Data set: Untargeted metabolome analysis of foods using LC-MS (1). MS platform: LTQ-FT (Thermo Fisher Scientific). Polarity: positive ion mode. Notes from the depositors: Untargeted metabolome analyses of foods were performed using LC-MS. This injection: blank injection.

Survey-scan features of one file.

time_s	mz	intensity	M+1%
3371	394.579	3.4e3	-
3371	460.340	2.6e3	-
3373	1380.961	3.9e3	-
3381	249.206	3.5e3	-
3385	789.159	3.9e3	-
3388	613.762	6.4e3	-
3388	789.120	4.9e3	-
3388	552.390	4.2e3	-
3388	394.567	3.4e3	-
3388	424.917	3.3e3	-
3388	920.629	2.7e3	-
3392	613.771	6.0e3	-
3392	1380.927	3.5e3	-
3392	424.922	3.0e3	-
3392	1104.751	2.6e3	-
3394	392.287	3.5e3	-
3394	378.248	2.6e3	-
3396	690.476	5.2e3	-
3397	552.380	3.7e3	-
3397	394.563	3.1e3	-
3397	424.909	2.8e3	-
3405	613.789	6.4e3	-
3405	1380.957	3.5e3	-
3405	392.287	2.8e3	-
3406	613.800	4.7e3	-
3408	394.580	3.2e3	-
3410	552.397	4.5e3	-
3410	789.129	4.5e3	-
3412	460.334	2.6e3	-
3414	392.287	3.4e3	-
3414	424.931	3.2e3	-
3416	789.145	5.1e3	-
3416	424.934	2.8e3	-
3418	552.416	4.7e3	-
3418	394.585	4.0e3	-
3418	424.939	3.8e3	-
3418	460.353	2.7e3	-
3425	392.287	3.6e3	-
3427	613.806	6.4e3	-
3427	789.172	5.0e3	-
3427	552.427	4.2e3	-
3427	424.946	3.3e3	-
3427	460.359	2.8e3	-
3427	920.696	2.7e3	-
3429	1381.008	3.6e3	-
3429	394.594	3.4e3	-
3431	613.818	5.8e3	-
3431	249.206	3.0e3	-
3431	424.953	2.8e3	-
3440	613.805	6.4e3	-
3442	552.434	3.0e3	-
3449	552.402	4.0e3	-
3451	613.778	6.1e3	-
3451	552.406	3.3e3	-
3453	690.499	5.9e3	-
3453	789.139	4.5e3	-
3453	424.928	3.3e3	-
3453	378.248	3.0e3	-
3460	789.177	4.4e3	-
3460	249.206	3.4e3	-
3460	1381.007	3.2e3	-
3462	613.802	5.3e3	-
3462	789.167	4.2e3	-
3462	460.353	2.8e3	-
3464	552.420	3.8e3	-
3464	424.949	2.7e3	-
3468	613.786	5.1e3	-
3469	552.411	4.1e3	-
3469	424.935	3.5e3	-
3469	394.583	3.3e3	-
3471	690.520	6.2e3	-
3471	789.153	4.4e3	-
3475	613.772	5.8e3	-
3479	198.185	3.0e3	-
3480	552.400	3.6e3	-
3482	392.287	3.2e3	-
3486	690.527	6.0e3	-
3488	613.758	5.2e3	-
3492	690.514	5.9e3	-
3492	789.151	4.2e3	-
3494	378.248	3.2e3	-
3499	690.472	4.9e3	-
3503	394.572	3.3e3	-
3511	789.143	4.9e3	-
3511	552.408	4.5e3	-
3511	1380.961	3.6e3	-
3511	502.185	2.8e3	-
3513	394.579	3.8e3	-
3513	424.930	3.7e3	-
3516	690.492	6.4e3	-
3516	613.771	5.8e3	-
3516	789.130	4.9e3	-
3516	424.923	3.1e3	-
3518	920.646	2.7e3	-
3524	690.518	6.0e3	-
3524	613.797	5.8e3	-
3526	552.418	4.1e3	-
3526	394.582	2.9e3	-
3527	1380.960	3.7e3	-
3527	378.248	3.3e3	-
3527	1104.785	3.1e3	-
3527	920.662	2.6e3	-
3531	613.821	2.8e3	-
3533	440.267	2.8e3	-
3535	690.475	4.8e3	-
3535	613.759	4.7e3	-
3535	552.386	3.0e3	-
3542	690.498	5.8e3	-
3542	552.401	3.7e3	-
3546	394.565	2.7e3	-
3549	440.267	3.1e3	-
3553	552.392	3.1e3	-
3557	690.522	6.5e3	-
3557	394.589	3.3e3	-
3557	198.185	2.7e3	-
3558	1380.981	3.5e3	-
3558	920.677	2.9e3	-
3560	613.792	6.4e3	-
3560	690.512	6.2e3	-
3560	552.412	4.2e3	-
3566	424.923	2.8e3	-
3568	424.938	3.4e3	-
3569	1380.935	3.5e3	-
3575	789.135	4.7e3	-
3575	1380.956	4.1e3	-
3575	1104.781	2.7e3	-
3576	424.928	3.8e3	-
3576	502.188	2.8e3	-
3576	920.655	2.7e3	-
3580	378.248	4.0e3	-
3580	552.386	2.7e3	-
3584	424.936	3.5e3	-
3584	394.579	3.4e3	-
3584	920.677	2.8e3	-
3586	552.421	4.1e3	-
3589	552.393	4.9e3	-
3589	394.568	3.3e3	-
3589	424.920	3.1e3	-
3589	440.267	2.9e3	-
3597	690.514	6.2e3	-
3600	424.939	3.4e3	-
3600	394.590	3.2e3	-
3600	920.675	2.7e3	-
3610	394.571	3.3e3	-
3617	440.267	3.4e3	-
3622	1380.950	3.5e3	-
3625	394.582	2.8e3	-
3627	392.287	4.0e3	-
3627	1104.776	2.8e3	-
3629	613.800	4.9e3	-
3629	690.523	4.1e3	-
3629	424.944	3.1e3	-
3634	690.481	6.0e3	-
3634	613.762	5.9e3	-
3634	789.113	3.9e3	-
3634	552.389	3.4e3	-
3636	249.206	2.9e3	-
3638	392.227	2.6e3	-
3640	789.143	4.7e3	-
3641	394.578	3.4e3	-
3641	392.287	3.3e3	-
3641	460.340	2.6e3	-
3643	613.784	6.3e3	-
3643	552.406	4.0e3	-
3645	249.206	2.9e3	-
3645	394.586	2.7e3	-
3647	392.287	3.0e3	-
3650	394.605	2.6e3	-
3652	613.814	6.2e3	-
3652	552.436	3.9e3	-
3652	394.599	3.5e3	-
3652	920.708	2.6e3	-
3654	613.798	6.2e3	-
3654	552.422	4.5e3	-
3654	424.944	3.4e3	-
3654	394.592	3.3e3	-
3657	789.181	4.4e3	-
3657	424.955	2.7e3	-
3659	690.548	4.8e3	-
3659	613.823	4.8e3	-
3666	552.409	3.5e3	-
3666	440.267	3.4e3	-
3668	789.159	4.8e3	-
3668	552.417	4.7e3	-
3670	394.587	3.9e3	-
3670	424.940	3.2e3	-
3670	1104.800	2.7e3	-
3670	502.200	2.7e3	-
3671	249.206	3.0e3	-
3671	920.664	2.8e3	-
3673	424.925	3.9e3	-
3675	789.173	3.5e3	-
3677	552.398	4.2e3	-
3677	392.287	3.7e3	-
3677	1380.936	3.3e3	-
3677	440.267	3.3e3	-
3677	394.574	3.2e3	-
3677	502.181	2.6e3	-
3679	613.765	2.8e3	-
3682	360.238	2.9e3	-
